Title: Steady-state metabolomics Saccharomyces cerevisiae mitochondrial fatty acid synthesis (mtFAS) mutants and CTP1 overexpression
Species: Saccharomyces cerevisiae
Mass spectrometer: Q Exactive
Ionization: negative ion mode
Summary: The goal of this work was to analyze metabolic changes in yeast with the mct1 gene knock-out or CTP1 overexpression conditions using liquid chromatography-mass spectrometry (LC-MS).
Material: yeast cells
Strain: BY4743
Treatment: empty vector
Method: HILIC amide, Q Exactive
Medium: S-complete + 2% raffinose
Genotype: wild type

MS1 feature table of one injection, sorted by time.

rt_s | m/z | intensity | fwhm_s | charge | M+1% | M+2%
635 | 118.055 | 1.4e6 | 5 | - | - | -
635 | 125.001 | 4.4e6 | 19 | - | - | -
636 | 206.972 | 3.3e6 | 16 | - | - | -
636 | 88.041 | 5.8e6 | 28 | - | - | -
636 | 100.041 | 3.2e6 | 11 | - | - | -
636 | 166.035 | 1.9e6 | 8 | - | - | -
636 | 111.020 | 1.8e6 | 12 | - | - | -
636 | 175.036 | 1.8e6 | 17 | - | - | -
636 | 171.039 | 1.6e6 | 18 | - | - | -
636 | 177.041 | 1.4e6 | 22 | - | - | -
637 | 165.042 | 2.0e6 | 9 | - | - | -
637 | 192.088 | 1.8e6 | 15 | 1 | 13 | -
638 | 460.167 | 6.2e6 | 6 | 1 | 19 | -
638 | 231.099 | 4.8e6 | 17 | - | - | -
638 | 114.056 | 2.6e6 | 4 | - | - | -
638 | 130.088 | 1.1e7 | 20 | 1 | 8 | -
638 | 506.155 | 1.1e7 | 6 | 1 | 20 | 4
638 | 600.299 | 2.1e6 | 14 | - | - | -
639 | 134.895 | 7.1e6 | 18 | - | - | -
639 | 179.056 | 3.2e6 | 15 | - | - | -
639 | 106.041 | 2.6e6 | 1 | - | - | -
639 | 405.108 | 6.3e6 | 7 | - | - | -
639 | 102.020 | 3.7e6 | 17 | - | - | -
640 | 784.151 | 1.6e6 | 11 | - | - | -
640 | 416.141 | 5.4e6 | 8 | - | - | -
640 | 116.072 | 2.8e6 | 30 | - | - | -
640 | 406.109 | 1.6e6 | 6 | - | - | -
641 | 128.040 | 4.0e6 | 2 | - | - | -
641 | 215.115 | 2.4e6 | 15 | - | - | -
641 | 297.083 | 2.6e6 | 11 | 1 | 14 | -
642 | 202.978 | 3.3e6 | 7 | - | - | -
642 | 252.063 | 3.0e6 | 15 | - | - | -
642 | 195.906 | 2.0e6 | 5 | 1 | 11 | -
642 | 263.071 | 3.6e6 | 16 | - | - | -
642 | 545.095 | 2.4e6 | 6 | 1 | 26 | 15
643 | 174.041 | 2.5e6 | 9 | - | - | -
643 | 224.926 | 2.2e6 | 7 | - | - | -
643 | 89.025 | 1.6e6 | 30 | - | - | -
643 | 178.885 | 2.5e6 | 9 | - | - | -
643 | 270.073 | 4.9e6 | 12 | - | - | -
643 | 276.997 | 2.0e6 | 8 | - | - | -
643 | 111.020 | 1.9e6 | 6 | - | - | -
644 | 146.039 | 2.4e6 | 5 | - | - | -
644 | 490.167 | 2.3e6 | 10 | - | - | -
644 | 280.955 | 1.5e6 | 6 | - | - | -
644 | 130.088 | 8.4e6 | 1 | - | - | -
644 | 106.041 | 2.1e6 | 1 | - | - | -
645 | 130.088 | 8.7e6 | 45 | - | - | -
645 | 267.011 | 7.2e6 | 18 | - | - | -
645 | 441.034 | 8.6e6 | 10 | 1 | 24 | 7
646 | 106.041 | 3.8e6 | 2 | - | - | -
646 | 489.166 | 8.9e6 | 11 | - | - | -
646 | 168.028 | 2.6e6 | 16 | - | - | -
647 | 146.040 | 5.5e6 | 2 | - | - | -
647 | 151.985 | 1.6e6 | 14 | - | - | -
647 | 115.921 | 6.6e6 | 2 | - | - | -
648 | 106.041 | 2.5e6 | 2 | - | - | -
648 | 146.041 | 1.1e7 | 1 | - | - | -
648 | 134.018 | 2.1e6 | 23 | - | - | -
649 | 129.044 | 1.7e6 | 5 | - | - | -
649 | 245.971 | 7.1e6 | 25 | - | - | -
649 | 111.020 | 1.6e6 | 6 | - | - | -
649 | 201.052 | 1.4e6 | 9 | - | - | -
650 | 165.960 | 4.9e6 | 24 | - | - | -
650 | 99.926 | 4.6e6 | 12 | - | - | -
650 | 146.065 | 2.8e6 | 3 | - | - | -
650 | 248.078 | 2.7e6 | 19 | - | - | -
650 | 230.067 | 2.0e6 | 17 | - | - | -
650 | 125.036 | 1.6e6 | 2 | - | - | -
650 | 181.977 | 1.5e6 | 13 | - | - | -
650 | 128.031 | 2.0e6 | 3 | - | - | -
650 | 227.961 | 3.6e6 | 24 | - | - | -
651 | 146.065 | 4.2e6 | 2 | - | - | -
652 | 82.030 | 1.4e6 | 5 | - | - | -
653 | 106.041 | 1.9e6 | 2 | - | - | -
653 | 352.997 | 2.3e6 | 11 | - | - | -
653 | 128.031 | 2.9e6 | 3 | - | - | -
654 | 146.040 | 1.0e7 | 6 | - | - | -
654 | 297.022 | 7.6e6 | 18 | - | - | -
655 | 291.083 | 2.7e6 | 10 | - | - | -
655 | 348.035 | 2.4e6 | 11 | - | - | -
655 | 314.084 | 1.4e6 | 8 | - | - | -
655 | 665.121 | 3.8e6 | 12 | - | - | -
656 | 314.097 | 2.2e6 | 9 | - | - | -
656 | 128.055 | 1.6e6 | 11 | - | - | -
656 | 354.994 | 1.4e6 | 7 | - | - | -
656 | 125.036 | 2.8e6 | 11 | - | - | -
656 | 109.041 | 2.8e6 | 14 | - | - | -
656 | 106.041 | 3.5e6 | 1 | - | - | -
656 | 182.987 | 1.7e6 | 13 | - | - | -
657 | 290.981 | 1.4e6 | 7 | - | - | -
658 | 131.046 | 3.4e6 | 2 | - | - | -
658 | 303.029 | 2.8e6 | 11 | - | - | -
658 | 113.036 | 2.2e6 | 2 | - | - | -
658 | 128.031 | 3.6e6 | 7 | - | - | -
658 | 84.046 | 1.9e6 | 8 | - | - | -
658 | 393.152 | 1.6e6 | 7 | - | - | -
659 | 408.151 | 2.1e6 | 17 | - | - | -
659 | 331.055 | 6.1e6 | 19 | 1 | 18 | -
659 | 82.030 | 1.9e6 | 4 | - | - | -
659 | 184.971 | 2.7e6 | 23 | - | - | -
659 | 334.071 | 2.1e6 | 9 | - | - | -
659 | 286.002 | 1.6e6 | 5 | - | - | -
660 | 304.013 | 4.2e6 | 12 | - | - | -
660 | 696.144 | 5.1e6 | 9 | - | - | -
660 | 315.069 | 4.3e6 | 18 | 1 | 24 | -
660 | 128.031 | 3.8e6 | 3 | - | - | -
660 | 84.046 | 2.0e6 | 8 | - | - | -
660 | 103.053 | 1.4e6 | 15 | - | - | -
661 | 100.934 | 6.6e6 | 34 | - | - | -
661 | 504.173 | 2.6e6 | 13 | - | - | -
661 | 349.019 | 5.8e6 | 19 | - | - | -
661 | 316.084 | 2.0e6 | 19 | - | - | -
661 | 316.060 | 1.8e6 | 8 | - | - | -
661 | 697.146 | 1.5e6 | 6 | - | - | -
661 | 133.019 | 3.6e6 | 33 | - | - | -
661 | 113.036 | 5.2e6 | 3 | - | - | -
661 | 132.035 | 2.4e6 | 2 | - | - | -
662 | 82.030 | 2.4e6 | 2 | - | - | -
662 | 417.151 | 2.2e6 | 9 | - | - | -
662 | 130.040 | 4.2e6 | 16 | - | - | -
662 | 351.014 | 2.1e6 | 17 | - | - | -
662 | 114.020 | 3.7e6 | 3 | - | - | -
662 | 146.035 | 2.1e6 | 3 | - | - | -
662 | 85.030 | 1.9e6 | 13 | - | - | -
662 | 145.988 | 1.9e6 | 3 | - | - | -
663 | 188.002 | 2.3e6 | 13 | - | - | -
663 | 101.025 | 2.3e6 | 14 | - | - | -
663 | 275.034 | 2.2e6 | 7 | - | - | -
663 | 82.030 | 2.1e6 | 4 | - | - | -
663 | 174.971 | 2.0e6 | 13 | - | - | -
663 | 317.045 | 2.4e6 | 6 | - | - | -
664 | 98.025 | 2.1e6 | 22 | - | - | -
664 | 201.981 | 1.4e6 | 4 | - | - | -
664 | 263.044 | 1.5e6 | 3 | - | - | -
664 | 132.035 | 9.9e6 | 2 | - | - | -
664 | 357.035 | 7.6e6 | 7 | - | - | -
664 | 320.056 | 1.5e6 | 7 | - | - | -
665 | 106.041 | 7.2e6 | 1 | - | - | -
666 | 162.041 | 3.6e6 | 12 | - | - | -
666 | 114.056 | 2.7e6 | 39 | - | - | -
666 | 131.051 | 1.8e6 | 4 | - | - | -
666 | 148.053 | 1.5e6 | 12 | - | - | -
666 | 128.031 | 3.2e6 | 3 | - | - | -
666 | 146.065 | 3.1e6 | 1 | - | - | -
666 | 359.030 | 2.7e6 | 6 | - | - | -
666 | 288.120 | 1.6e6 | 6 | - | - | -
666 | 350.016 | 5.3e6 | 7 | - | - | -
667 | 306.083 | 2.1e6 | 4 | - | - | -
667 | 112.938 | 2.1e6 | 3 | - | - | -
667 | 146.066 | 2.3e6 | 3 | - | - | -
667 | 386.033 | 1.6e6 | 5 | - | - | -
668 | 321.049 | 4.7e6 | 13 | - | - | -
668 | 246.043 | 1.7e6 | 10 | - | - | -
668 | 247.094 | 1.5e6 | 8 | - | - | -
668 | 358.033 | 5.9e6 | 8 | - | - | -
668 | 440.177 | 5.3e6 | 12 | 1 | 25 | -
668 | 336.001 | 6.1e6 | 7 | - | - | -
668 | 112.938 | 3.0e6 | 3 | - | - | -
668 | 317.039 | 1.8e6 | 3 | - | - | -
668 | 335.003 | 2.6e6 | 8 | - | - | -
668 | 301.053 | 1.4e6 | 7 | - | - | -
669 | 95.025 | 3.2e6 | 15 | - | - | -
669 | 131.051 | 2.1e6 | 9 | - | - | -
669 | 228.064 | 1.5e6 | 13 | - | - | -
669 | 301.065 | 4.5e6 | 7 | - | - | -
669 | 132.037 | 1.8e6 | 6 | - | - | -
670 | 70.030 | 1.6e6 | 10 | - | - | -
670 | 72.009 | 5.2e6 | 16 | - | - | -
670 | 133.038 | 2.8e6 | 14 | - | - | -
670 | 111.020 | 2.2e6 | 12 | - | - | -
670 | 132.050 | 1.8e6 | 6 | - | - | -
671 | 321.001 | 1.4e6 | 8 | - | - | -
672 | 116.007 | 2.6e6 | 12 | - | - | -
672 | 71.014 | 1.0e7 | 7 | - | - | -
672 | 115.921 | 8.8e6 | 8 | - | - | -
672 | 287.050 | 4.3e6 | 7 | 1 | 12 | -
672 | 320.987 | 3.9e6 | 8 | - | - | -
672 | 193.035 | 2.6e6 | 9 | - | - | -
672 | 345.014 | 4.1e6 | 10 | - | - | -
672 | 253.988 | 2.6e6 | 9 | - | - | -
672 | 343.019 | 9.1e6 | 13 | - | - | -
672 | 321.985 | 7.3e6 | 7 | - | - | -
672 | 322.982 | 1.5e6 | 7 | - | - | -
673 | 106.041 | 2.1e6 | 2 | - | - | -
673 | 303.023 | 1.9e6 | 7 | - | - | -
673 | 115.023 | 1.5e6 | 10 | - | - | -
673 | 143.976 | 2.4e6 | 12 | - | - | -
674 | 133.028 | 2.6e6 | 17 | - | - | -
674 | 134.035 | 6.0e6 | 15 | - | - | -
675 | 132.026 | 8.1e6 | 4 | - | - | -
675 | 231.956 | 2.3e6 | 14 | - | - | -
676 | 175.042 | 2.8e6 | 12 | - | - | -
676 | 85.030 | 1.9e6 | 21 | - | - | -
677 | 158.010 | 9.1e6 | 13 | - | - | -
677 | 132.026 | 7.3e6 | 2 | - | - | -
677 | 330.056 | 1.5e6 | 10 | - | - | -
677 | 106.041 | 2.7e6 | 1 | - | - | -
679 | 274.961 | 6.7e6 | 12 | 1 | 11 | -
679 | 157.026 | 2.9e6 | 11 | - | - | -
679 | 367.046 | 2.3e6 | 23 | - | - | -
680 | 383.114 | 4.6e6 | 15 | 1 | 19 | -
680 | 366.049 | 3.6e6 | 20 | - | - | -
680 | 175.041 | 3.5e6 | 11 | 1 | 8 | -
680 | 432.139 | 2.2e6 | 8 | - | - | -
681 | 389.133 | 6.8e6 | 11 | - | - | -
681 | 403.149 | 3.6e6 | 9 | - | - | -
681 | 361.138 | 3.5e6 | 11 | - | - | -
681 | 411.165 | 2.2e6 | 10 | - | - | -
681 | 388.149 | 2.0e6 | 9 | 1 | 22 | -
681 | 106.041 | 2.2e6 | 2 | - | - | -
682 | 132.026 | 6.1e6 | 2 | - | - | -
682 | 128.040 | 4.1e6 | 5 | - | - | -
682 | 302.101 | 6.1e6 | 11 | 1 | 12 | -
683 | 113.036 | 6.2e6 | 4 | - | - | -
683 | 88.043 | 3.5e6 | 7 | - | - | -
684 | 316.117 | 1.0e7 | 11 | 1 | 12 | 3
684 | 299.101 | 5.1e6 | 9 | 1 | 12 | -
684 | 157.026 | 2.3e6 | 4 | - | - | -
685 | 365.051 | 6.0e6 | 24 | - | - | -
685 | 132.026 | 3.3e6 | 1 | - | - | -
685 | 102.057 | 6.5e6 | 2 | - | - | -
686 | 113.036 | 4.9e6 | 5 | - | - | -
686 | 128.040 | 3.6e6 | 1 | - | - | -
687 | 389.035 | 2.3e6 | 7 | - | - | -
687 | 346.029 | 3.1e6 | 9 | 1 | 10 | 9
688 | 134.035 | 1.7e6 | 3 | - | - | -
688 | 303.024 | 3.3e6 | 7 | - | - | -
688 | 106.041 | 3.1e6 | 1 | - | - | -
689 | 110.073 | 1.6e6 | 4 | - | - | -
689 | 253.988 | 4.9e6 | 2 | - | - | -
689 | 317.039 | 1.6e6 | 9 | - | - | -
689 | 383.986 | 1.7e6 | 8 | - | - | -
690 | 93.046 | 5.5e6 | 2 | - | - | -
690 | 117.020 | 1.7e6 | 4 | - | - | -
690 | 128.040 | 3.3e6 | 8 | - | - | -
690 | 325.056 | 2.1e6 | 7 | 1 | 13 | -
690 | 187.109 | 1.4e6 | 8 | 1 | 9 | -
691 | 110.073 | 3.2e6 | 2 | - | - | -
691 | 93.046 | 7.0e6 | 2 | - | - | -
691 | 155.060 | 2.7e6 | 9 | 1 | 8 | -
692 | 136.052 | 3.3e6 | 8 | - | - | -
692 | 106.041 | 1.8e6 | 1 | - | - | -
692 | 137.036 | 6.1e6 | 9 | 1 | 8 | -
693 | 378.936 | 1.4e6 | 9 | 1 | 13 | 27
693 | 242.995 | 2.8e6 | 4 | 1 | 10 | -
693 | 130.088 | 5.5e6 | 17 | - | - | -
693 | 247.034 | 2.2e6 | 6 | 1 | 9 | -
694 | 297.061 | 8.7e6 | 5 | 1 | 11 | 1
694 | 324.072 | 2.3e6 | 7 | 1 | 15 | 8
694 | 114.020 | 2.2e6 | 7 | - | - | -
694 | 258.990 | 1.8e6 | 3 | 1 | 6 | 41
694 | 311.076 | 1.6e6 | 4 | 1 | 10 | -
695 | 184.002 | 3.2e6 | 18 | - | - | -
695 | 310.969 | 2.4e6 | 12 | - | - | -
695 | 251.097 | 2.4e6 | 20 | - | - | -
695 | 106.041 | 1.4e6 | 4 | - | - | -
695 | 130.932 | 7.1e6 | 4 | 1 | 2 | 42
695 | 403.007 | 1.5e6 | 18 | - | - | -
695 | 169.986 | 6.3e6 | 15 | - | - | -
695 | 253.948 | 4.5e6 | 13 | - | - | -
695 | 131.083 | 4.1e6 | 15 | - | - | -
697 | 134.048 | 2.3e6 | 20 | 1 | 9 | -
697 | 128.040 | 2.2e6 | 6 | - | - | -
697 | 267.963 | 1.0e7 | 14 | 1 | 7 | -
697 | 281.108 | 3.3e6 | 19 | - | - | -
697 | 110.073 | 1.8e6 | 6 | - | - | -
699 | 98.025 | 3.1e6 | 32 | 1 | 5 | -
699 | 174.089 | 2.6e6 | 14 | 1 | 10 | -
699 | 269.961 | 1.4e6 | 13 | - | - | -
699 | 118.051 | 3.4e6 | 15 | - | - | -
700 | 74.025 | 7.6e6 | 1 | - | - | -
700 | 365.940 | 2.2e6 | 12 | - | - | -
700 | 281.979 | 2.3e6 | 15 | - | - | -
700 | 252.039 | 2.2e6 | 12 | - | - | -
700 | 192.018 | 4.7e6 | 14 | 1 | 8 | 8
700 | 202.013 | 2.5e6 | 12 | - | - | -
701 | 214.049 | 9.4e6 | 11 | - | - | -
701 | 289.995 | 4.1e6 | 11 | 1 | 9 | -
701 | 387.972 | 2.1e6 | 9 | - | - | -
701 | 172.002 | 1.9e6 | 12 | - | - | -
701 | 106.041 | 1.6e6 | 1 | - | - | -
701 | 128.960 | 2.5e6 | 12 | - | - | -
702 | 139.976 | 5.6e6 | 9 | - | - | -
702 | 240.952 | 2.0e6 | 8 | - | - | -
702 | 588.835 | 1.6e6 | 8 | - | - | -
702 | 646.877 | 1.4e6 | 6 | - | - | -
702 | 450.922 | 6.5e6 | 8 | 1 | 12 | -
703 | 338.929 | 5.5e6 | 9 | - | - | -
703 | 158.989 | 5.4e6 | 12 | - | - | -
703 | 408.911 | 1.6e6 | 10 | - | - | -
703 | 335.930 | 1.6e6 | 8 | - | - | -
703 | 436.906 | 3.4e6 | 9 | 1 | 10 | -
703 | 548.899 | 2.4e6 | 8 | - | - | -
703 | 310.934 | 1.4e6 | 8 | - | - | -
703 | 254.968 | 6.0e6 | 8 | - | - | -
704 | 452.920 | 2.0e6 | 8 | 1 | 14 | -
705 | 106.041 | 2.6e6 | 1 | - | - | -
706 | 512.808 | 2.6e6 | 8 | - | - | -
706 | 624.802 | 2.1e6 | 6 | - | - | -
706 | 343.865 | 1.9e6 | 6 | - | - | -
706 | 528.822 | 1.9e6 | 9 | 1 | 12 | 20
707 | 610.786 | 1.4e6 | 7 | 1 | 19 | -
708 | 526.824 | 4.7e6 | 9 | 1 | 11 | -
708 | 414.831 | 3.8e6 | 10 | - | - | -
708 | 110.073 | 1.7e6 | 4 | - | - | -
708 | 316.854 | 1.1e7 | 16 | 1 | 4 | 23
708 | 428.847 | 7.5e6 | 11 | - | - | -
708 | 87.009 | 1.5e6 | 3 | - | - | -
709 | 225.062 | 2.6e6 | 9 | 1 | 11 | -
709 | 430.845 | 2.5e6 | 11 | 1 | 11 | -
709 | 161.046 | 7.5e6 | 4 | - | - | -
709 | 332.868 | 6.4e6 | 17 | 1 | 6 | -
709 | 313.855 | 2.6e6 | 12 | - | - | -
709 | 604.724 | 1.5e6 | 11 | - | - | -
709 | 239.077 | 4.6e6 | 4 | 1 | 10 | -
709 | 490.734 | 3.8e6 | 14 | - | - | -
709 | 602.727 | 3.1e6 | 10 | - | - | -
709 | 504.749 | 7.2e6 | 16 | - | - | -
709 | 506.747 | 3.7e6 | 11 | 1 | 10 | -
709 | 588.711 | 1.9e6 | 11 | - | - | -
709 | 492.731 | 1.7e6 | 13 | - | - | -
709 | 700.704 | 1.6e6 | 8 | - | - | -
709 | 678.631 | 1.5e6 | 8 | - | - | -
710 | 147.068 | 7.6e6 | 3 | 1 | 8 | -
710 | 403.556 | 2.9e6 | 10 | - | - | -
710 | 302.839 | 2.2e6 | 13 | - | - | -
710 | 289.986 | 1.9e6 | 19 | - | - | -
711 | 392.757 | 7.0e6 | 23 | - | - | -
711 | 406.773 | 9.8e6 | 18 | - | - | -
711 | 116.929 | 8.6e6 | 2 | - | - | -
711 | 566.636 | 3.2e6 | 19 | - | - | -
711 | 88.041 | 1.0e7 | 2 | - | - | -
712 | 218.877 | 6.6e6 | 24 | - | - | -
712 | 115.004 | 5.9e6 | 2 | 1 | 6 | -
712 | 408.770 | 3.6e6 | 20 | - | - | -
712 | 79.957 | 2.8e6 | 4 | - | - | -
712 | 117.020 | 1.7e6 | 2 | - | - | -
712 | 194.906 | 2.0e6 | 3 | - | - | -
713 | 278.981 | 6.6e6 | 2 | 1 | 12 | -
713 | 175.937 | 2.7e6 | 3 | - | - | -
713 | 252.915 | 3.8e6 | 2 | - | - | -
713 | 176.934 | 2.6e6 | 3 | - | - | -
713 | 156.927 | 2.4e6 | 3 | - | - | -
713 | 318.980 | 1.7e6 | 2 | - | - | -
713 | 656.554 | 4.1e6 | 20 | - | - | -
713 | 198.974 | 1.4e6 | 4 | - | - | -
714 | 196.885 | 5.3e6 | 4 | - | - | -
714 | 234.891 | 2.2e6 | 6 | - | - | -
714 | 79.957 | 5.7e6 | 2 | - | - | -
714 | 158.939 | 1.9e6 | 9 | - | - | -
714 | 128.040 | 1.4e6 | 1 | - | - | -
715 | 754.524 | 1.9e6 | 20 | - | - | -
715 | 97.965 | 1.4e6 | 2 | - | - | -
715 | 658.552 | 3.5e6 | 16 | - | - | -
715 | 830.433 | 1.5e6 | 12 | - | - | -
716 | 79.957 | 7.0e6 | 3 | - | - | -
717 | 568.633 | 2.0e6 | 19 | - | - | -
717 | 484.672 | 9.3e6 | 21 | - | - | -
718 | 194.937 | 6.4e6 | 24 | - | - | -
718 | 620.595 | 4.3e6 | 19 | - | - | -
719 | 618.598 | 6.0e6 | 20 | - | - | -
719 | 134.916 | 2.8e6 | 17 | - | - | -
719 | 128.040 | 2.2e6 | 6 | - | - | -
719 | 394.754 | 2.4e6 | 20 | - | - | -
719 | 233.087 | 1.9e6 | 11 | - | - | -
721 | 486.669 | 1.9e6 | 20 | - | - | -
721 | 312.790 | 1.8e6 | 22 | - | - | -
721 | 756.521 | 1.6e6 | 19 | - | - | -
722 | 263.097 | 3.0e6 | 12 | - | - | -
722 | 97.960 | 7.8e6 | 11 | - | - | -
723 | 128.040 | 1.9e6 | 3 | - | - | -
724 | 180.922 | 3.5e6 | 19 | - | - | -
725 | 410.756 | 1.8e6 | 13 | - | - | -
726 | 179.883 | 3.4e6 | 17 | - | - | -
726 | 546.680 | 2.5e6 | 14 | - | - | -
726 | 156.991 | 5.7e6 | 2 | - | - | -
726 | 309.795 | 1.4e6 | 11 | - | - | -
726 | 678.609 | 8.6e6 | 14 | - | - | -
726 | 582.638 | 6.8e6 | 17 | - | - | -
726 | 680.606 | 5.1e6 | 16 | - | - | -
726 | 716.565 | 4.5e6 | 16 | - | - | -
726 | 814.533 | 2.9e6 | 16 | - | - | -
726 | 177.922 | 2.3e6 | 16 | - | - | -
726 | 622.593 | 1.5e6 | 16 | - | - | -
726 | 584.637 | 1.8e6 | 9 | - | - | -
727 | 134.916 | 2.8e6 | 8 | - | - | -
728 | 718.563 | 3.2e6 | 17 | - | - | -
728 | 852.488 | 1.4e6 | 6 | - | - | -
728 | 233.883 | 4.9e6 | 17 | - | - | -
728 | 816.530 | 2.2e6 | 10 | - | - | -
728 | 96.969 | 1.7e6 | 3 | - | - | -
728 | 272.837 | 3.5e6 | 20 | - | - | -
729 | 644.648 | 5.9e6 | 11 | - | - | -
729 | 641.654 | 2.0e6 | 12 | - | - | -
729 | 508.724 | 3.9e6 | 12 | - | - | -
730 | 914.498 | 4.7e6 | 7 | - | - | -
730 | 778.574 | 9.3e6 | 13 | - | - | -
730 | 912.501 | 5.1e6 | 10 | - | - | -
730 | 234.888 | 3.6e6 | 13 | - | - | -
